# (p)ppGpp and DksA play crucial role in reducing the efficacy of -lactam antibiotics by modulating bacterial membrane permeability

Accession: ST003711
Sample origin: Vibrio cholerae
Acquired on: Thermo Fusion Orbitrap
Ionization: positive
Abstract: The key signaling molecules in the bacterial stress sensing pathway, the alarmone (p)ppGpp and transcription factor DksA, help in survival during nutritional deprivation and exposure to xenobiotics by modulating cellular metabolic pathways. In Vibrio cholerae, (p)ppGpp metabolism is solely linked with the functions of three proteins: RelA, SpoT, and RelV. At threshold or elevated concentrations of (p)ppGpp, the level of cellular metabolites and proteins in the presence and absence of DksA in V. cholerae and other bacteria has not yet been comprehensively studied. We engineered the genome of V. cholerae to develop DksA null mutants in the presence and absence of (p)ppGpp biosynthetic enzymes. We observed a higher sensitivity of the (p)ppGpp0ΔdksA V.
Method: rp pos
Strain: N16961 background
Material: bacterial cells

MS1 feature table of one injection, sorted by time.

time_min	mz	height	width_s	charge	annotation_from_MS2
10.21	311.1264	1.0e5	7	-
10.21	324.2170	6.3e4	7	-
10.21	217.1587	5.3e4	11	-
10.23	279.1592	1.9e6	7	1
10.23	301.1411	1.8e6	7	1
10.23	149.0234	2.7e5	7	-
10.23	205.0859	1.8e5	7	-	C12H13O3+
10.23	388.3422	1.7e5	7	1
10.23	579.2930	1.1e5	7	-
10.23	372.2745	5.6e4	7	-
10.23	163.0390	5.3e4	7	-
10.23	412.3785	4.7e4	12	1
10.23	181.0496	4.6e4	7	-
10.26	718.5383	3.7e6	58	1	PE 34:1, C39H76NO8P [M+H]+
10.26	344.3161	2.2e6	7	1
10.26	312.3262	2.6e5	7	1	C20H42NO+
10.26	693.5143	5.5e4	42	-
10.26	398.2416	4.7e4	11	-
10.29	371.3269	4.6e5	7	-	Myristamidopropyl betaine, C21H43N2O3 [M]+
10.29	272.2221	1.3e5	7	-
10.29	321.1496	8.9e4	11	1
10.29	271.2268	8.2e4	11	1
10.29	293.2086	6.6e4	9	-
10.29	343.1315	5.5e4	11	-
10.32	746.5601	9.9e4	64	-
10.35	270.2792	2.1e5	7	1
10.35	271.1693	2.0e5	7	-	C18H23O2+
10.35	256.2999	7.0e4	7	-
10.35	680.4865	6.4e4	18	1
10.35	228.1958	4.6e4	11	-
10.38	426.2616	3.7e6	7	1
10.38	448.2435	2.1e5	5	1
10.38	285.2424	1.7e5	7	1
10.41	358.3681	2.3e7	5	1	C22H48NO2+
10.41	402.3943	2.2e6	5	1
10.41	744.5535	8.6e5	62	1
10.41	692.5133	5.8e5	28	-
10.41	372.7168	7.4e4	30	2
10.44	712.4887	4.9e5	53	1
10.44	356.7419	1.0e5	32	-
10.44	704.4862	9.5e4	14	1
10.44	221.1900	7.4e4	9	-
10.44	612.5926	4.7e4	27	1
10.47	472.3634	2.2e5	5	-	C26H50NO6+
10.47	315.1567	1.3e5	7	-
10.47	293.1748	1.2e5	7	-
10.47	312.3262	5.9e4	11	-
10.47	428.4099	4.5e4	7	-
10.50	314.3418	8.0e5	7	1
10.50	205.1587	6.2e5	7	1	C14H21O+
10.50	123.0805	1.3e5	7	-
10.53	452.2774	1.0e7	9	1	LPE 16:1, C21H42NO7P [M+H]+
10.53	270.3156	7.7e5	5	1	C18H40N+
10.53	474.2592	4.8e5	7	1
10.53	298.3469	1.6e5	9	1	C20H44N+
10.53	245.6157	8.2e4	7	-
10.53	284.3312	7.1e4	7	-
10.53	903.5472	7.0e4	5	-
10.53	545.4160	6.9e4	9	1
10.53	281.2476	4.5e4	9	-
10.56	384.3473	2.3e6	11	1	C23H46NO3+
10.56	338.3418	7.5e5	11	1	C22H44NO+
10.56	406.3293	7.2e5	11	1	C23H45NNaO3+
10.56	311.2581	3.6e5	9	1	C19H35O3+
10.56	429.4051	6.7e4	11	1
10.56	457.4364	5.3e4	11	1
10.56	321.2399	4.9e4	9	-
10.59	372.3473	2.1e6	5	1
10.59	483.2718	2.8e5	7	1	C22H43O9P [M+H]+
10.59	486.3788	2.2e5	5	-
10.59	505.2536	2.0e5	7	1	C22H43O9P [M+Na]+
10.59	465.2611	1.7e5	7	1
10.59	416.3735	1.1e5	7	-
10.59	676.4919	6.6e4	25	1
10.59	447.2505	5.0e4	11	-
10.59	287.2006	4.7e4	12	-
10.62	466.5346	3.5e5	18	1
10.62	309.2036	3.4e5	7	1
10.62	335.1652	1.4e5	11	1
10.62	357.1471	1.2e5	11	1
10.62	287.2217	7.2e4	9	-
10.62	355.2149	7.1e4	7	-
10.62	304.2482	6.8e4	7	-
10.62	531.4078	5.2e4	14	1
10.68	284.2948	4.1e5	7	1
10.68	293.2086	2.2e5	7	-
10.68	431.1788	7.0e4	14	1
10.68	306.2767	4.8e4	7	-
10.71	664.4917	1.7e5	23	1	PE 30:0, C35H70NO8P [M+H]+
10.71	259.2057	1.6e5	7	-
10.71	272.2584	1.4e5	5	-	NAE 14:0, C16H33NO2 [M+H]+
10.71	421.2231	8.2e4	7	-
10.71	281.1875	5.4e4	11	-
10.71	319.2843	4.8e4	9	-
10.71	307.1904	4.5e4	9	-
10.74	228.2322	1.1e5	9	-
10.74	554.5507	5.4e4	16	1
10.77	364.2612	3.2e5	7	1
10.77	399.3582	2.7e5	5	-
10.77	321.2400	1.1e5	11	1
